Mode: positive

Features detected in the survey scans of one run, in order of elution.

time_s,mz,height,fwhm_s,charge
1091,115.971,3.6e1,4,-
1091,131.973,1.5e1,7,-
1091,117.934,1.6e1,8,-
1091,126.972,1.4e1,3,-
1091,171.998,1.4e1,9,-
1091,118.942,6.8e0,4,-
1091,111.518,4.1e0,4,-
1092,305.904,2.1e1,4,-
1092,140.960,1.4e1,3,-
1092,288.898,1.1e1,4,-
1092,464.729,7.1e0,3,-
1092,193.926,1.5e1,4,-
1093,494.815,7.1e0,4,-
1093,117.938,1.7e1,6,-
1093,184.992,1.5e1,4,-
1093,596.637,5.1e0,5,-
1094,260.872,1.1e1,5,-
1094,115.965,2.8e1,4,-
1095,303.890,2.4e1,4,-
1095,451.780,1.0e1,6,-
1095,414.757,6.1e0,6,-
1095,105.964,5.1e0,6,-
1095,132.977,3.0e0,3,-
1096,129.953,7.1e0,4,-
1096,187.961,7.1e0,5,-
1096,569.629,2.0e0,4,-
1096,532.813,2.0e0,5,-
1097,118.947,1.2e1,4,-
1097,149.954,1.2e1,4,-
1097,100.513,1.1e1,3,-
1097,140.991,1.0e1,7,-
1097,100.014,3.0e0,4,-
1098,101.970,4.1e0,3,-
1098,115.969,2.4e1,3,-
1098,111.021,2.3e1,8,-
1098,135.943,6.1e0,6,-
1098,155.973,5.4e0,3,-
1098,391.774,3.7e0,4,-
1099,114.967,3.3e1,5,-
1099,423.823,2.0e0,5,-
